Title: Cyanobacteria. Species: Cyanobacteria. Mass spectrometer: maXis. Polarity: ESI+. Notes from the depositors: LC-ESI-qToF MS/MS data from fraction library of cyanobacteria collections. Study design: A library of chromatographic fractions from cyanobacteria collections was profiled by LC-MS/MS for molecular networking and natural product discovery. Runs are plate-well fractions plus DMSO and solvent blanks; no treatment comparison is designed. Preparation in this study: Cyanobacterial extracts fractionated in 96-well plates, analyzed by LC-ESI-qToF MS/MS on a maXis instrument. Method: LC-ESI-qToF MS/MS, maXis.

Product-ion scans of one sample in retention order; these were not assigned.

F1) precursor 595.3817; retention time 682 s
595.3804:100 593.5125:5 593.3549:4 592.6890:4 592.6337:5 592.3902:8 529.2995:5 526.3048:9 525.2885:21 455.2890:4 402.3755:4 392.8236:4 389.8620:4 376.3869:4 370.2876:5 363.9343:4 362.9259:6 362.8643:4 325.0500:4 320.8632:7 255.0322:4 252.8786:4 226.7838:4 211.9259:4 210.9307:4 184.8874:4 164.9220:10 158.9607:7

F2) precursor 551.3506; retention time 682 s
551.3547:100 549.4222:14 549.3501:12 519.3278:8 514.4453:11 483.2633:9 482.2640:9 481.2567:10 467.1633:8 465.5214:8 464.5085:9 461.2583:10 383.2176:9 354.4100:11 340.3592:13 331.1566:10 282.3089:17 276.9485:9 265.9548:9 262.2514:12 254.2953:9 250.2477:10 226.2536:9 200.0972:9 173.0769:10 171.0561:9 135.9236:9 133.0981:9

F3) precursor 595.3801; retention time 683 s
595.3812:100 593.3491:12 593.2425:9 592.8784:8 592.6329:8 564.3555:10 549.2983:9 538.5986:11 526.2834:14 525.2872:34 513.2425:13 511.2898:9 509.2755:9 504.2707:10 492.5638:9 388.8495:8 362.9238:17 309.2109:9 294.9423:8 282.3086:9 252.8753:9 226.9483:13 199.0932:10 189.0430:8 183.1027:8 164.9170:24 142.9384:10 139.1023:11

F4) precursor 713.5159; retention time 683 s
713.5168:100 711.4302:28 707.0560:9 673.3937:7 671.3835:11 665.3657:8 648.4122:9 646.4244:7 631.3372:15 569.3027:8 523.5988:11 522.5923:15 520.5620:8 442.3441:8 424.2031:8 381.2095:9 378.9085:9 340.2115:8 310.9178:8 292.2005:8 271.9239:9 249.9340:7 245.0089:7 215.0578:9 200.9552:7 166.9138:9 165.9175:7 164.9198:19

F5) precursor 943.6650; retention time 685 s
943.6671:77 903.6269:7 810.2462:7 797.6044:12 703.4346:7 674.4161:9 673.3672:8 526.5593:7 525.3862:7 524.6009:24 523.5941:26 522.6030:32 498.9018:8 496.5666:16 495.5645:51 494.5663:100 478.8543:7 388.3538:9 368.8827:9 362.9261:10 300.9853:8 300.8817:7 294.9438:7 281.9355:7 232.9037:10 226.9520:32 207.0972:7 158.9684:8

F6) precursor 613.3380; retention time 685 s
613.3411:100 611.3867:19 611.3549:13 610.6669:16 610.3799:9 595.4008:12 594.4159:28 572.5776:11 558.4882:9 547.4429:13 546.1443:17 543.3106:10 500.4515:10 447.2465:12 404.2455:9 368.3859:10 335.1565:11 328.1717:10 309.1021:11 285.1898:10 283.3186:9 278.1849:10 274.2518:10 250.2603:17 226.9474:13 212.9147:9 211.2076:9 149.1313:11

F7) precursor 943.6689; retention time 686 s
943.6611:100 941.4282:7 877.8404:9 797.6279:8 771.4789:7 741.8815:12 671.4365:10 669.4987:8 634.8711:10 604.5459:7 580.9721:7 566.8886:10 560.8799:7 524.6033:9 523.5970:18 522.5956:61 521.6015:8 508.5699:7 495.5673:40 494.5627:86 469.9023:7 432.9109:7 397.3867:7 363.9314:8 331.1383:7 232.9088:7 226.9499:16 158.9594:9

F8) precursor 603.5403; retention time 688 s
603.5417:100 601.6865:12 601.4822:10 600.4688:11 599.3599:9 587.3895:9 583.5272:10 525.2900:10 495.5698:9 495.4501:11 482.5239:10 401.9370:16 400.9306:11 393.2324:11 363.0417:10 352.2654:10 334.2330:10 320.8679:10 294.9350:10 271.8179:12 265.9558:16 249.1821:9 227.9516:11 210.9269:10 164.9202:28 158.9633:16 129.9842:19 90.9713:12

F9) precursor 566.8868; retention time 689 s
565.3629:31 565.2939:15 564.6476:23 564.6088:21 564.4427:13 563.8597:16 529.3318:15 528.4758:15 525.3006:19 522.5646:14 520.5943:13 498.8909:19 492.5849:14 481.1927:13 432.9179:16 430.9159:69 362.9261:100 294.9391:60 283.3180:13 282.3196:13 268.2928:13 254.2891:18 226.9500:99 213.0662:14 185.8929:13 158.9621:25 158.0152:13 90.9772:15

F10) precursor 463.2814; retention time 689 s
461.3954:38 461.1914:35 461.1501:33 460.2891:39 460.1905:34 431.2713:40 430.2881:35 428.2180:33 421.3919:37 420.3303:37 419.3093:40 393.2129:50 297.9034:36 295.2196:45 293.1849:39 292.9225:33 289.0926:35 286.9612:36 276.1675:41 275.1545:41 271.1595:33 226.9547:100 199.9594:32 174.0813:38 158.9625:40 149.0150:35 135.1150:46 90.9697:38

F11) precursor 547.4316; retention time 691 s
547.4329:100 545.5056:10 545.3698:15 544.8256:9 544.4933:7 530.4775:9 529.3825:10 519.5370:8 509.0159:9 503.2351:8 502.2712:8 482.2680:8 481.2596:15 436.4621:9 369.3524:8 368.3564:8 336.2142:8 331.1540:8 328.1762:8 295.2198:8 271.0715:10 257.2623:10 254.2004:10 247.2012:8 243.9402:8 209.0443:7 177.1039:10 123.1115:10

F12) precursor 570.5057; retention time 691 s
570.5096:100 568.8241:36 568.6036:33 568.4849:84 567.4849:46 567.2823:29 528.3206:34 527.3878:30 522.5493:30 505.2016:33 501.4374:40 478.5203:34 460.8614:29 362.9212:59 295.9452:32 294.9380:49 285.3049:40 269.2131:36 266.2235:32 254.2827:31 254.2255:28 253.2157:46 226.9553:57 201.0756:29 158.9621:48 155.1090:34 151.1486:42 129.0536:30

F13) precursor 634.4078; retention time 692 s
634.4068:100 632.5942:3 611.3777:3 569.3203:8 566.4865:5 565.4835:8 498.8899:7 463.1532:3 431.9128:5 430.9103:15 397.2014:3 396.2031:5 395.1955:3 394.1982:19 392.1835:3 363.9326:3 362.9244:16 334.8104:3 314.2216:3 312.2243:3 276.2066:3 252.8782:3 228.9523:3 226.9497:10 197.9713:3 179.0609:3 162.0509:3 158.9639:7

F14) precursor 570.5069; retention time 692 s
570.5124:48 568.5043:49 568.4428:50 567.6201:61 567.5539:35 567.4866:80 567.4327:37 567.2666:36 566.4733:34 543.8071:36 528.3329:40 524.5483:34 524.0549:38 521.5999:36 481.4580:38 438.2591:33 430.9067:52 388.1655:40 377.1435:36 362.9217:38 354.3720:35 336.9261:35 282.3142:32 264.2131:38 230.1740:49 226.9529:100 158.9660:43 129.9865:38

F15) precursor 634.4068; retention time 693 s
634.4081:100 632.5908:5 632.3329:4 632.1138:5 631.5110:4 569.3118:4 567.3052:4 565.4720:4 525.2955:4 430.9193:12 427.9664:4 404.1855:4 396.1870:6 394.1976:12 363.9257:4 362.9272:17 361.1752:9 357.2445:3 341.1961:4 313.2188:4 294.9341:4 283.1904:3 275.2023:4 265.9861:4 227.9572:4 226.9504:10 159.9726:4 158.9617:11

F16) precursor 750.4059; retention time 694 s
748.8852:10 748.5084:15 748.4542:9 747.8450:11 746.8481:35 712.3829:50 711.4610:13 711.3798:76 710.3833:58 709.7260:10 709.3807:100 693.3513:16 683.4319:16 637.3929:9 622.4171:9 616.2355:11 522.5961:9 487.1835:9 462.8540:10 431.2255:9 359.1920:9 352.8790:9 322.2784:10 244.1623:11 242.2843:11 239.7968:10 226.9524:16 219.0193:10

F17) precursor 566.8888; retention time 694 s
565.3705:38 565.3272:35 564.6004:27 564.4992:21 564.3824:18 564.3464:26 563.5505:29 548.4390:18 547.3235:18 529.8246:18 520.5811:31 510.5490:18 454.3792:18 431.9215:25 430.9154:61 387.1617:18 363.9294:21 362.9238:35 294.9390:33 282.3114:25 265.9529:19 254.2755:26 227.9505:19 226.9489:100 189.1355:26 173.9310:20 158.9636:67 89.0565:21

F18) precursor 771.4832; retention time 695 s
771.4849:100 769.6320:11 769.5859:11 768.6364:8 767.5001:8 703.4044:10 701.3719:8 637.4108:20 636.4055:8 635.4039:10 634.8599:14 634.4651:7 634.4083:21 613.3173:8 606.4702:8 605.9058:7 604.2421:9 498.9003:21 494.5645:7 441.1758:8 433.7824:9 431.9254:8 430.9058:23 362.9253:9 265.9494:9 226.9489:38 158.9630:7 130.9890:8

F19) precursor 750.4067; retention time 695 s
747.8546:23 746.8597:9 713.3855:15 712.3782:23 711.3815:47 710.3773:48 709.5012:10 709.3802:100 708.3356:6 694.3546:9 683.4462:8 653.3156:8 619.3902:9 618.4098:6 581.4899:6 522.5789:7 498.9042:6 461.0646:6 443.2727:6 430.9061:7 401.1774:6 341.2025:6 310.8512:10 300.9676:6 265.8393:6 247.2033:6 164.9188:7 158.9593:8

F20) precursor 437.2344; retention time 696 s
437.2337:100 435.2852:9 434.3680:3 434.2749:4 434.1719:4 400.8025:4 374.2532:5 329.1886:5 321.8701:4 320.8675:5 301.1704:4 271.1518:4 242.2776:4 226.9508:4 217.1052:5 214.2640:5 165.0107:4 149.0217:4 141.0855:5 129.9863:4

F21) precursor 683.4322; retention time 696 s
683.4305:100 681.4501:13 681.4126:9 680.5485:6 680.4460:16 664.8041:5 618.4008:10 613.3409:10 594.6176:5 495.6754:5 495.5666:13 494.5587:26 439.2212:5 405.2497:5 395.8886:5 381.3676:5 334.3110:6 315.1460:6 293.2177:6 283.1292:7 270.3167:5 228.9823:6 226.9448:8 213.0101:6 209.0490:6 158.9542:6 142.9355:5 89.8942:6

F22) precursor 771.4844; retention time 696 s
771.4835:100 769.6270:10 768.5538:9 702.3851:17 636.4238:19 634.8760:17 634.4073:21 604.3591:9 566.8789:16 539.3871:8 537.9504:8 513.2523:10 504.3630:9 498.9012:24 436.3417:8 430.9058:49 389.1182:8 373.1566:8 368.3164:9 366.2947:8 362.9259:20 323.1927:8 320.8568:8 252.8776:9 236.2004:8 226.9485:80 158.9624:17 148.9221:9

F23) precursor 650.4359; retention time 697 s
650.4409:100 648.4866:17 648.4336:19 647.4141:13 647.2911:8 611.5270:10 604.5676:9 587.4861:12 586.4839:50 585.4299:8 577.4390:8 532.4919:8 482.2808:10 482.2458:10 479.2652:8 438.2292:13 420.2025:11 396.2062:13 379.2037:12 362.9245:10 302.2097:8 267.1629:10 166.9166:8 164.9228:15 159.1206:8 158.9617:17 125.9321:8 109.1003:12

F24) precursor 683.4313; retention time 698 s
683.4344:100 681.4585:11 680.4539:12 679.4339:6 651.9379:5 648.4631:6 636.4095:6 626.9799:6 618.4133:12 617.3685:5 617.3240:6 616.3978:11 613.3375:15 597.3074:5 523.4277:6 495.5682:11 494.5670:25 493.5443:5 380.3091:6 368.2495:5 303.8694:5 257.0964:5 253.2100:7 238.9811:5 232.9003:5 226.9500:11 203.1440:6 120.9830:5

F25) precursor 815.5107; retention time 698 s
815.5110:100 812.5695:13 714.9277:16 686.4578:12 681.4850:13 651.8769:12 650.4404:16 616.3996:12 615.1747:10 522.6132:13 495.5838:12 494.5634:14 476.7499:10 442.1607:11 419.2830:10 379.1882:11 378.8820:10 368.8799:13 327.1710:11 304.9807:10 301.1346:9 293.2124:11 256.9671:12 242.9171:11 226.9493:43 211.1069:11 160.9688:15 158.9621:13

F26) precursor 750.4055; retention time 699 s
747.8518:3 746.8544:4 712.3849:19 711.3801:47 710.3857:41 709.3832:100 695.3492:4 693.3475:4

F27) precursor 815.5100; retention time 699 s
815.5140:100 813.5596:17 813.4529:11 812.5286:18 812.2960:10 811.6926:9 811.2675:12 751.4933:12 749.5140:9 677.7724:9 673.4991:9 650.4516:9 637.4350:9 595.3835:9 583.8569:12 524.8775:9 523.5987:9 522.6182:11 520.3275:10 502.1470:10 385.2394:9 381.3506:11 379.9138:9 226.9504:13 200.9496:9 166.9091:9 164.8558:9 158.9653:15

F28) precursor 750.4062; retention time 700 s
750.4006:4 746.8424:4 713.3840:4 712.3806:19 711.3798:42 710.3829:43 709.3785:100 693.3467:6

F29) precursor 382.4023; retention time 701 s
382.4027:100 380.1494:11 342.2253:10 341.1804:10 337.6711:7 335.1777:9 323.2929:8 317.1101:8 312.1675:9 292.8703:8 247.1313:8 245.1172:9 226.9569:7 215.0455:9 195.1275:7

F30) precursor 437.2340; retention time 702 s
437.2315:100 435.4122:6 435.2813:6 435.2221:13 435.1299:6 434.7604:9 434.2916:6 397.4500:8 394.9659:7 371.1606:5 371.0598:6 348.2899:5 305.1526:5 303.1463:7 301.0948:5 273.0393:7 252.8805:6 252.7665:6 244.8770:6 214.2666:7 186.8810:10 184.8905:8 154.0934:8 123.0952:7 87.9515:7

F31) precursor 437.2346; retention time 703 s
437.2345:100 435.3011:3 435.2291:5 435.1932:4 434.3689:4 434.2726:6 434.2072:3 414.2401:3 394.4029:8 394.0907:5 372.4474:4 371.1848:4 358.8381:3 349.1654:3 320.8619:5 304.9772:4 301.2072:3 300.9654:4 298.9660:4 297.0591:3 233.9860:3 184.8849:3 130.9964:5 130.1617:3

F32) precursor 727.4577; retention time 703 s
727.4612:100 725.8040:5 725.6593:6 725.5253:8 686.4315:9 685.4347:13 664.4687:5 661.4235:6 658.3770:5 614.5824:5 596.8940:5 562.5092:5 547.4676:5 522.1854:6 516.4387:5 494.5618:5 460.9170:5 457.4708:5 455.0220:5 357.2187:6 311.2166:5 305.2136:7 287.1367:6 252.8884:5 226.9496:12 211.0289:5 200.9543:5 200.0327:6

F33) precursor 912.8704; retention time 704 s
909.6684:9 908.6863:14 877.5781:9 875.6099:8 786.4270:8 780.5828:8 776.5231:8 775.4142:8 709.4409:8 705.3118:8 604.2691:8 566.8767:9 537.9069:12 522.5936:11 498.8954:8 496.5917:8 495.5664:45 494.5674:100 416.2883:9 400.9280:9 371.1541:13 298.9832:8 270.9795:9 265.9601:22 251.1411:8 226.9481:18 200.9547:8 158.9611:16

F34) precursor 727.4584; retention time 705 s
727.4613:100 725.6477:8 724.5703:9 706.1200:10 686.4407:8 685.4352:17 664.4756:7 662.4449:11 658.4021:8 658.3663:11 657.3830:8 607.4185:7 576.6304:8 524.8203:8 503.1230:7 498.9662:7 495.5576:8 388.9194:8 388.8488:8 371.0118:8 351.2322:8 333.9629:8 317.9057:7 226.9496:12 204.0924:7 197.9772:7 187.0370:7 158.9658:9

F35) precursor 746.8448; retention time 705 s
711.3795:15 710.3842:35 709.3805:100 693.3485:6

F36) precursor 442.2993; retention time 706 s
442.3039:100 440.5061:32 440.2395:25 439.5132:76 439.2303:38 405.4113:45 399.2347:28 397.1938:44 384.3520:40 331.8528:54 315.1505:41 302.2022:42 299.1582:40 293.2834:48 232.2079:41 223.2011:38 219.2137:38 215.0899:45 205.1514:51 167.1761:40 163.1475:45 155.1831:45 125.1001:47 95.0852:42

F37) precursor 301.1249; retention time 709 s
299.1545:63 299.1082:100 299.0462:69 258.0616:82 257.0555:86 232.9277:82 232.8699:75 202.8464:86 185.8493:77 185.0818:78 184.8518:67 90.9583:98

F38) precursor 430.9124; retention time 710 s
429.2293:10 429.1852:8 428.1528:4 415.1710:5 362.8490:5 320.7940:4 227.9003:6 226.9029:100 158.9320:19

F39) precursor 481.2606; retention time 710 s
479.3454:49 479.2279:60 479.1517:100 479.0894:47 478.4199:54 464.4116:65 442.2095:49 441.2032:99 439.9155:62 439.3701:60 438.3898:54 438.3588:54 416.0020:51 401.2504:57 394.1304:54 328.7565:72 311.1303:65 304.9062:60 281.1858:65 254.2286:51 244.0865:76 242.1998:56 218.0617:68 208.9918:75 186.9952:68 158.9291:76 151.9352:63

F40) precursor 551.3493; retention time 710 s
549.4686:35 549.3408:35 549.2337:27 548.2488:30 534.4189:27 519.2103:44 509.4377:31 508.4355:100 504.4205:31 504.1453:31 503.1367:29 498.7999:32 487.0074:27 482.1608:53 481.1563:59 391.1019:31 377.0886:32 366.7720:38 311.2286:34 299.2830:31 265.0486:29 233.1674:31 229.0558:27 208.8652:34 183.9920:29 158.9316:38 151.0484:45 117.0370:29

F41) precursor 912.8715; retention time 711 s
910.4138:14 779.3796:8 771.7147:9 745.2916:8 713.1611:8 698.8731:8 639.2361:10 638.2766:8 626.3800:8 618.0402:8 579.3759:8 537.8066:8 522.4788:8 495.4637:49 494.4626:100 481.4500:8 480.4593:8 469.8290:11 422.2438:8 406.1607:11 404.8262:8 362.8489:15 333.8787:8 265.9109:10 243.8907:8 227.9067:8 226.9012:24 211.0539:12

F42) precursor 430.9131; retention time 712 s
429.3163:12 429.2578:8 429.1605:4 428.3029:5 428.2540:4 415.2414:4 387.2595:6 362.9314:5 344.1648:4 320.8676:5 312.2906:5 293.2065:7 272.2805:4 252.8809:6 245.0737:5 239.1554:6 226.9499:100 161.0489:7 158.9637:28 141.1210:4 90.9712:4

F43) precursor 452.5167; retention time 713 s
450.4028:62 450.1999:93 450.1097:59 436.4167:64 436.2297:93 419.1665:72 413.1781:93 406.3698:62 395.0678:69 369.0973:86 367.1346:67 367.0775:71 356.6930:60 336.7690:84 329.1107:60 326.9660:71 326.9084:66 324.3012:90 320.3780:66 286.2445:83 250.9436:86 242.2341:79 228.2315:100 226.2246:67 218.8650:64 215.0104:91

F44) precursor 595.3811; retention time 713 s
593.7251:23 593.3073:34 593.2512:37 593.1802:29 592.5156:24 570.3915:26 556.7567:28 554.3597:24 550.4493:42 539.6146:24 526.1919:46 525.1854:100 506.7122:27 505.2393:28 469.1461:26 461.6628:23 379.0703:29 374.1538:23 354.1342:32 320.8591:30 282.2500:30 256.2106:25 254.2216:25 250.0144:25 227.9190:28 227.1595:27 226.9029:38 158.9310:43

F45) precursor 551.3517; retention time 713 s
549.4953:21 549.3466:24 549.2148:26 548.7557:26 548.2415:22 534.4400:32 519.2291:25 517.3986:20 509.4363:28 508.4450:100 486.1914:19 482.1701:26 481.1612:89 460.8849:22 419.0239:23 341.2922:25 284.2379:23 283.2657:20 270.2289:23 254.2306:27 243.0619:25 235.1685:21 218.0296:22 183.0540:22 181.0134:20 164.9771:21 121.0716:19 119.9704:23

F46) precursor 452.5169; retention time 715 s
445.7921:88 421.1410:100 417.1725:98 413.1764:78 396.9729:98 393.1518:88 393.1214:58 385.1469:90 367.2263:76 365.0405:82 348.2528:86 344.9405:82 285.0707:90 256.2457:82 246.9965:86 242.2341:62 232.9733:70 229.2249:88 228.2166:92 226.8984:68 215.1246:100 151.0022:74

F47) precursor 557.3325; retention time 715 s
555.4586:18 555.2394:33 555.2032:33 555.1698:22 555.0535:14 554.4728:33 554.2568:14 523.6556:15 521.2435:13 520.4110:16 519.7328:16 510.4445:20 509.4350:24 508.4430:20 491.3261:14 447.3102:15 420.7939:13 377.0698:15 351.8945:14 346.7763:15 340.2807:14 299.1348:100 284.2279:16 272.2349:15 269.1015:14 254.2331:17 227.8980:14 125.0988:14

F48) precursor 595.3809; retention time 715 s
593.2521:66 593.2078:100 592.0970:46 580.3064:47 579.2986:46 559.7145:50 538.4842:65 526.1857:64 525.1754:58 524.9726:48 524.2205:42 518.3907:43 515.1559:44 459.5572:42 362.8536:86 322.9301:44 315.0465:41 300.9027:42 294.8745:40 266.2232:41 256.2171:50 252.8483:48 248.1425:62 232.0447:40 226.9015:94 167.1468:41 164.8774:43 148.9938:50

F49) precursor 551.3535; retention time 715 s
549.3862:42 549.2628:50 548.4592:42 535.3812:50 534.3741:61 509.4389:50 508.4395:100 484.1313:32 482.1890:42 481.1571:81 465.1568:32 428.1414:38 408.1089:34 395.0561:36 340.2917:38 330.2020:31 312.1848:33 307.0929:32 306.0650:34 301.0960:31 265.2154:33 264.2099:51 246.0559:40 214.8996:33 199.0473:34 188.0584:32 155.0346:33 133.0636:33

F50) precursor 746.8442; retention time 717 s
746.8466:12 744.8261:6 743.4935:5 743.4446:4 711.3773:15 710.3818:27 709.3785:100 708.4214:3 694.3539:7 693.3436:6 683.4265:4 681.4355:4 677.4692:4 494.5575:4 480.5414:4 226.9462:3 111.0588:3

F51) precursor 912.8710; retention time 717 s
909.6088:11 845.5331:7 806.4604:7 738.5119:9 737.5981:8 703.2657:7 701.6779:7 665.4318:8 637.4224:14 623.1963:8 566.9006:7 561.2622:7 522.5867:10 496.5782:18 495.5668:32 495.0120:7 494.5648:100 430.9200:14 411.3210:8 405.1144:7 376.2936:7 371.1148:10 301.1303:7 282.3199:7 265.9598:17 226.9492:22 197.9797:9 172.9745:7
